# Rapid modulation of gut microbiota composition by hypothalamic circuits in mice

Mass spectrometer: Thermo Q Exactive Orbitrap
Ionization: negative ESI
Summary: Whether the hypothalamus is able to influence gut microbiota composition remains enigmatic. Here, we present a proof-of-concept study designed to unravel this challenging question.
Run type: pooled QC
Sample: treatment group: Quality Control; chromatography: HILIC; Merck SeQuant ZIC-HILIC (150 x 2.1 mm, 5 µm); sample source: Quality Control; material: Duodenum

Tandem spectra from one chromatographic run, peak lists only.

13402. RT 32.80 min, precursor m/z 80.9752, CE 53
80.5374 <100>

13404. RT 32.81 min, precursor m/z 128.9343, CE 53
57.2200 <13>
59.4800 <11>
73.9522 <12>
84.9436 <100>
92.6776 <13>

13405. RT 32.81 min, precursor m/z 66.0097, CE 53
61.1791 <1>
66.0098 <100>

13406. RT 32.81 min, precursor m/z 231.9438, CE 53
61.9884 <100>
91.9925 <11>
94.8660 <5>
99.9269 <11>
110.1285 <5>
120.9343 <5>
181.1725 <5>

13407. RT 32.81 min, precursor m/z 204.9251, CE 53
59.8149 <9>
61.9883 <100>
64.9596 <8>
118.6216 <9>
135.7511 <9>
168.7944 <8>
182.7483 <9>

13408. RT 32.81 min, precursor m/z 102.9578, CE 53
59.0137 <77>
61.9885 <100>
91.9886 <80>
91.9934 <64>

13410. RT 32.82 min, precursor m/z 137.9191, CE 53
58.4680 <15>
61.9884 <100>
73.1237 <14>

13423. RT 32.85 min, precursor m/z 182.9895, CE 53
68.9959 <100>
112.9871 <26>

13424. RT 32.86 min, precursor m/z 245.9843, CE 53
61.9884 <100>
68.9959 <2>

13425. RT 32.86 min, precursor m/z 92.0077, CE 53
53.7142 <100>
61.1208 <100>

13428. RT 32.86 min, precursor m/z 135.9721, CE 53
52.9605 <5>
61.9883 <100>
91.9934 <6>
123.1132 <6>
135.9721 <19>

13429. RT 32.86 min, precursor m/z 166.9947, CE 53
68.9958 <100>
91.9885 <26>
91.9935 <45>
113.8522 <20>
129.1139 <18>
162.1054 <20>

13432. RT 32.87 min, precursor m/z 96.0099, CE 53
50.0034 <58>
62.2574 <11>
62.3083 <13>
68.0141 <100>
96.0103 <28>

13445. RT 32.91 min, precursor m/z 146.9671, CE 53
61.9883 <100>

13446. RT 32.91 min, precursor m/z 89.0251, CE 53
72.2677 <9>
89.0250 <100>

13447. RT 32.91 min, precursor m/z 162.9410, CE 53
61.9884 <100>
88.0491 <2>
92.9700 <2>

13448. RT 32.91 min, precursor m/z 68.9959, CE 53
52.1147 <100>

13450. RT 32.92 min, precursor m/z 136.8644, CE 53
65.9988 <20>
91.9900 <31>
112.9773 <16>
124.0252 <14>
136.8641 <100>

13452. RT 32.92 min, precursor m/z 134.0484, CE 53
66.9002 <33>
66.9409 <29>
107.0372 <42>
134.0484 <100>

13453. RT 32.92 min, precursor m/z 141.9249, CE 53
50.0711 <17>
59.9607 <20>
62.9617 <17>
91.9927 <36>
99.9268 <100>
109.9353 <43>
118.8745 <17>

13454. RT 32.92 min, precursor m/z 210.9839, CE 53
67.9324 <82>
91.9888 <100>
91.9936 <90>
92.1087 <72>

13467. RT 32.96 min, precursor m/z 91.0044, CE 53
51.6668 <79>
51.8663 <87>
53.1835 <100>
62.5838 <90>
62.6262 <83>
65.3630 <81>

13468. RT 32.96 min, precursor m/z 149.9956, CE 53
91.9913 <30>
106.0064 <59>
106.9807 <15>
106.9987 <17>
149.9960 <100>

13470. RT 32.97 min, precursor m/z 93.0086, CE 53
64.0067 <46>
65.0144 <78>
65.9987 <27>
93.0102 <100>

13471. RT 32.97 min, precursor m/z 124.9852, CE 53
58.9995 <3>
61.9883 <100>
86.7066 <3>
87.3983 <3>
103.4418 <4>
112.1752 <4>
122.2036 <3>

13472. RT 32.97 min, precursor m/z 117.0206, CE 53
73.0298 <100>
91.9921 <14>
99.9269 <55>
117.0210 <15>

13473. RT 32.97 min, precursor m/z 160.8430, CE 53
59.4204 <44>
61.5939 <42>
64.3591 <37>
74.5786 <46>
82.3001 <42>
91.9898 <74>
92.7013 <44>
160.8435 <100>

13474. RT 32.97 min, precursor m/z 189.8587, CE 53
51.9520 <20>
61.9884 <100>
143.8665 <56>
161.8770 <36>

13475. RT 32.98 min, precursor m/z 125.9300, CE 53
59.6448 <42>
65.7162 <48>
75.7851 <43>
78.7775 <46>
86.7109 <59>
86.8998 <44>
91.9921 <51>
99.5015 <48>
121.3725 <56>
125.9300 <100>

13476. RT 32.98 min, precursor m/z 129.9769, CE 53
51.2965 <9>
57.2707 <10>
61.9882 <100>
70.2885 <10>
89.3238 <11>
89.8692 <12>
91.9903 <17>
